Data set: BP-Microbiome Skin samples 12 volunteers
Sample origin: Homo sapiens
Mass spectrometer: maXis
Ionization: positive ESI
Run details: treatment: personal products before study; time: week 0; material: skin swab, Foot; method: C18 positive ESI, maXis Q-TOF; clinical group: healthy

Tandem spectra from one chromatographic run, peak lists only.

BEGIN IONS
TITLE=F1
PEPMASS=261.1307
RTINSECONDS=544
130.0811 23
135.0016 35
160.0848 26
203.0593 16
203.1159 24
219.1299 22
220.1139 39
261.1319 100
END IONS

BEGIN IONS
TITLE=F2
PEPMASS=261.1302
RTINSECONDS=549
109.0322 11
113.0225 11
132.9904 11
150.1113 7
168.0132 15
171.1482 14
172.0988 12
186.1116 15
187.1082 12
188.1130 6
203.0707 10
203.1217 16
203.9215 12
206.1133 2
220.1170 17
220.8697 8
225.0879 8
258.7105 6
261.1316 100
END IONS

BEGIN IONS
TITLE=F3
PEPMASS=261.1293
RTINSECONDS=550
82.9434 16
124.0845 14
150.1258 11
172.8219 4
174.1022 9
177.9397 8
178.0245 6
186.1060 15
188.1620 13
189.0903 10
202.0606 10
203.1245 11
211.0109 10
261.1306 100
END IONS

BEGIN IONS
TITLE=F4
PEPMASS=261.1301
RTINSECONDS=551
112.0712 8
172.0933 10
177.9740 10
186.1105 8
187.1107 9
190.1604 8
194.9826 8
200.1265 9
200.1462 7
202.0660 11
229.1170 9
243.1958 8
261.1315 100
END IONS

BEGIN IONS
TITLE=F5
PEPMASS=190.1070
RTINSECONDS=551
87.0438 28
87.0669 26
130.0425 35
130.0844 49
130.9714 9
131.0874 32
141.9772 29
150.1013 17
155.9291 12
162.0855 5
171.0881 26
172.0803 13
174.0732 42
190.1043 100
END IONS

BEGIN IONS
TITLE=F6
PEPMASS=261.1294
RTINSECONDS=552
109.0776 8
122.0707 7
186.1111 9
189.1254 2
216.1235 7
218.0919 7
239.0252 8
243.1335 5
243.2234 2
246.0529 8
249.0180 9
261.1296 100
END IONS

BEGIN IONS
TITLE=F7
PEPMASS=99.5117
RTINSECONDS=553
99.0918 100
END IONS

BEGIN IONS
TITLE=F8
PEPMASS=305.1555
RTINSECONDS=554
80.9512 14
82.9397 13
90.9775 9
97.0994 18
158.9648 19
167.0403 14
214.1090 10
221.0319 17
245.1154 14
257.9018 13
263.0706 7
278.1979 16
281.0501 13
284.1279 9
285.2852 17
303.1302 10
305.1569 100
END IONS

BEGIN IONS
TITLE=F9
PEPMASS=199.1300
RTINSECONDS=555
82.9433 25
101.0687 34
143.1355 34
158.9698 30
163.1680 10
174.9871 39
182.0441 14
199.1270 100
END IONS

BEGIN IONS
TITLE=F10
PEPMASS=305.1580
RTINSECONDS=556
80.9476 21
90.9775 20
120.9839 23
124.0844 21
159.1077 33
178.0960 30
188.0773 24
193.0194 26
205.0954 16
206.0873 18
215.0876 23
218.9209 25
244.9195 25
246.9365 28
258.8349 18
262.0045 14
279.1704 18
305.1578 100
END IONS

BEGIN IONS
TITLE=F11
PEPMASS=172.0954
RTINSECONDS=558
87.0428 100
156.1004 51
172.0936 87
END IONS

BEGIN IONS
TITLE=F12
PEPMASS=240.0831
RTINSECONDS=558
87.0429 48
130.9668 64
153.0652 32
157.0855 56
158.0802 57
172.0964 100
174.0967 46
195.1269 32
220.0222 69
225.1770 55
END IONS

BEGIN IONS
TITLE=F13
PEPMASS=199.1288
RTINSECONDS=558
80.9455 21
82.9455 20
131.0874 14
132.9810 25
163.1501 24
170.0884 20
180.0592 24
181.9742 24
199.1292 100
END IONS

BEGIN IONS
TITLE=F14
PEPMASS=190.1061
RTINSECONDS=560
87.0441 32
130.0859 50
145.9798 15
147.0844 21
162.1286 20
190.1044 100
END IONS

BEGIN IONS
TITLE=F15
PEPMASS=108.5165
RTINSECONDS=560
81.0460 9
93.0465 91
98.0164 100
101.0188 21
END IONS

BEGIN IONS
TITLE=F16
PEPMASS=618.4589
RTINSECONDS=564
99.0860 75
105.0524 50
111.0005 52
115.1124 100
117.0874 100
155.0517 43
175.1362 50
183.1213 46
202.0972 50
216.9342 52
218.9210 78
219.1240 44
221.1207 44
259.8178 48
276.0900 54
291.2178 47
309.3261 45
314.1664 45
320.2633 45
342.8734 55
343.2343 47
360.9704 41
395.3798 49
414.2576 63
416.3115 41
435.2785 49
479.3684 46
595.7388 50
END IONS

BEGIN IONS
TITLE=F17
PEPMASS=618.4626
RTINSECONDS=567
115.0775 38
115.1102 87
117.0897 100
117.1102 44
175.1293 43
176.1357 60
184.8823 51
191.1626 49
203.1273 43
224.0988 39
227.1974 56
243.0504 49
255.2305 38
278.9315 37
289.8602 39
298.7302 41
316.1888 43
324.8406 36
337.1369 51
345.1707 40
354.9152 43
385.0366 49
407.2847 49
409.2718 50
465.3530 45
498.2095 39
603.4009 51
618.4708 91
END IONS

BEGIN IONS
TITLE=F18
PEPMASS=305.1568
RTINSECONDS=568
90.9757 15
113.0922 16
120.9927 22
138.9030 21
167.0405 24
194.8745 13
194.9938 13
200.1379 13
216.8874 11
238.0708 4
245.8819 8
275.7895 21
303.1686 15
305.1546 100
END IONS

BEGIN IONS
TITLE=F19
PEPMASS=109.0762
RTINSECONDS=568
106.1597 38
109.0746 100
END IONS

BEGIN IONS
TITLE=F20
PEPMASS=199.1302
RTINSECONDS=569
84.9359 22
159.9439 20
181.1280 21
183.1509 14
199.1280 100
END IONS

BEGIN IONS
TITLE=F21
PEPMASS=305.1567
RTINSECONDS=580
80.9477 20
107.9657 28
113.0731 8
114.0625 16
148.0891 23
150.0649 13
162.9955 21
182.1166 19
196.1114 18
238.9120 27
242.1245 23
246.1563 9
249.1377 21
291.1884 26
303.2274 10
305.1536 100
END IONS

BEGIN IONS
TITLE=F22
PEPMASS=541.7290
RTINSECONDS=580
98.9179 15
116.1162 15
117.0877 24
137.1024 15
174.1572 33
175.1275 28
186.1331 15
193.1245 15
214.1516 17
232.1998 16
233.1216 16
233.1716 18
235.1596 16
238.2478 15
243.1712 17
244.1580 24
250.2025 18
250.2542 100
251.2494 21
301.2195 15
379.2540 18
379.7652 16
406.8261 15
463.3523 16
485.3851 16
491.5008 16
522.4843 28
523.4856 23
END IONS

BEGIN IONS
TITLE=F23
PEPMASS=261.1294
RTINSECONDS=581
90.9774 18
107.9656 5
147.0577 10
161.1048 2
165.1264 3
177.0891 9
178.0826 8
210.8806 5
222.0111 6
232.1236 5
245.1619 2
261.1303 100
END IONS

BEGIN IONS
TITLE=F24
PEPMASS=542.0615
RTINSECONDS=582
81.0291 34
115.1106 50
116.1139 30
117.0910 77
173.1538 30
175.0185 50
214.1541 43
226.9524 42
233.1121 32
236.2274 31
243.1739 64
244.1638 33
250.2504 100
251.2535 46
269.7146 32
270.2837 35
272.1937 34
301.2086 31
302.2169 39
408.2807 34
417.2484 43
450.5016 30
483.8569 35
485.3448 31
522.4876 50
523.4855 31
540.3618 32
540.3971 36
END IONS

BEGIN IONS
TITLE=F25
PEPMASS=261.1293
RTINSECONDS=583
85.8634 22
133.0703 4
168.0772 9
169.2053 8
172.0931 7
183.0725 14
187.1159 10
216.1264 12
218.9882 6
220.1223 8
242.1704 11
258.9913 7
261.1294 100
END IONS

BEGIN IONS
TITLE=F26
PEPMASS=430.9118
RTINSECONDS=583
90.9768 27
98.9217 24
148.9392 23
158.9612 41
158.9872 22
199.1291 14
216.9250 8
219.1736 11
220.7746 8
226.0995 10
226.7487 14
226.9515 100
253.0179 27
253.1855 13
263.0477 26
292.7741 14
292.9612 22
295.0849 12
298.8911 18
317.2069 15
323.1545 28
343.8637 14
371.2242 18
411.2076 14
428.3089 16
428.3459 19
429.2795 75
429.3194 17
END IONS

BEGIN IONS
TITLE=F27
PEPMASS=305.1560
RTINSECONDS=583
90.9793 17
115.1114 18
132.9878 11
138.9847 12
172.0357 18
238.9053 14
245.8409 16
247.8836 16
249.1434 16
256.9223 20
260.8887 18
263.1154 14
300.9395 14
305.1544 100
END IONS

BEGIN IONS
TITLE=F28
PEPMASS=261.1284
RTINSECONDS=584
90.9717 2
186.1138 9
187.1159 9
201.1371 7
216.1118 8
259.1577 5
261.1293 100
END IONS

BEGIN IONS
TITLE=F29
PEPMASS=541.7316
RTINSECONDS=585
81.0298 93
115.1117 100
117.0896 33
118.0887 31
135.1169 31
137.1045 36
157.1003 34
161.1148 49
173.1551 81
175.0158 39
175.1306 34
186.1154 39
211.1298 37
233.1687 33
243.1865 51
289.2384 40
291.2217 46
301.7159 35
306.9039 38
312.2343 32
347.2895 33
361.9335 48
437.2874 37
454.2264 40
483.8830 35
523.8489 33
538.8146 37
539.4054 54
END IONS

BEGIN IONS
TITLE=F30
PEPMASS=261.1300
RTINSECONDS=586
90.9795 21
107.9616 22
135.0040 14
175.0004 20
186.0518 19
198.9641 16
203.1358 22
215.1344 18
216.1415 15
218.1452 5
237.9880 13
239.8809 14
244.1705 8
259.0911 12
261.1306 100
END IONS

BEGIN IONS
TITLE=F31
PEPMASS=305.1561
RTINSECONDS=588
80.9477 11
113.0563 11
133.0638 18
172.0831 13
174.1547 12
178.9701 12
184.9823 11
196.1365 6
196.1783 6
221.9287 13
244.9229 13
260.8830 11
261.8922 10
276.9960 8
305.1554 100
END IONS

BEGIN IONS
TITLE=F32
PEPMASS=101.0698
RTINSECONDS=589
93.6091 32
101.0702 100
END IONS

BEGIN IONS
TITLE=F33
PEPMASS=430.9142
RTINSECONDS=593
90.9745 12
139.0622 17
158.9617 64
168.1367 15
184.8821 17
199.1210 12
213.0399 12
226.9509 100
227.9479 17
228.0200 12
228.9605 16
273.1709 15
280.1211 16
294.9350 12
294.9794 17
295.0842 17
296.9957 18
299.8855 10
300.1472 23
362.9207 18
372.8274 10
402.1241 14
428.2930 23
428.7457 16
429.2431 12
429.2786 33
429.3114 14
429.3469 22
END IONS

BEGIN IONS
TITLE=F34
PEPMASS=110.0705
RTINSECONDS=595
106.0164 13
110.0703 100
END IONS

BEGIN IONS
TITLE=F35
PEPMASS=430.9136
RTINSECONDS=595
90.9738 15
158.8420 14
158.9617 24
158.9848 7
159.9740 11
162.1006 7
203.9978 7
212.0226 7
226.9497 100
227.9539 12
230.0055 6
293.8878 6
294.9438 19
296.8808 9
306.0863 5
308.0476 9
311.2800 11
329.1504 7
362.9311 7
365.3647 7
371.1825 9
372.1790 9
402.2556 12
412.4870 7
428.3136 21
428.7374 8
429.2209 11
429.2863 8
END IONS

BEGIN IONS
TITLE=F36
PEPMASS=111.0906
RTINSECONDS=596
84.0824 6
111.0917 100
END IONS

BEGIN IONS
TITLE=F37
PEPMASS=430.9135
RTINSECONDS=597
90.9750 31
158.9622 39
175.0002 8
188.0773 7
200.1124 10
210.1222 12
224.1134 9
226.9494 100
226.9834 9
227.0154 9
228.9609 9
245.1092 7
254.0850 9
282.1811 8
294.9363 9
294.9760 12
311.2870 7
362.0058 9
362.9190 20
368.0752 6
371.2744 10
390.9097 9
410.1969 9
411.8574 7
421.2867 9
429.2256 8
429.2686 9
429.3261 8
END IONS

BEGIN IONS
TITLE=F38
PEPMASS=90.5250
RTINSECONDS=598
79.0189 36
87.0020 29
88.0235 100
88.4244 12
88.4992 38
88.6639 15
88.8437 14
90.5239 34
END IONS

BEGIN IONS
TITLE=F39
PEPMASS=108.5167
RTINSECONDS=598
87.0057 12
89.0055 7
89.9376 4
89.9587 5
93.0081 5
95.0146 5
96.0093 7
96.8742 5
97.0281 5
98.0132 100
99.0108 6
99.1196 3
100.0142 7
106.0245 4
END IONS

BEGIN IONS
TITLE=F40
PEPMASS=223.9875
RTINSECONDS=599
84.9358 42
97.9356 29
98.9657 41
117.9836 45
125.9849 31
137.9634 42
140.9594 40
141.9598 32
143.9572 55
155.9708 99
157.9587 27
158.9727 36
159.9459 41
159.9676 86
161.9715 80
165.1010 36
177.9514 58
178.9831 38
182.9624 54
182.9812 31
183.8670 44
184.9820 29
188.9178 46
189.0381 41
199.1433 44
200.9715 100
201.9666 40
223.9883 33
END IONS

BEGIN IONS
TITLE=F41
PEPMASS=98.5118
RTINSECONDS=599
77.9988 15
79.0169 29
79.9348 8
86.0054 7
87.0028 94
88.0035 13
88.0225 100
89.0123 7
89.9978 7
90.9459 7
96.0088 53
97.0087 33
END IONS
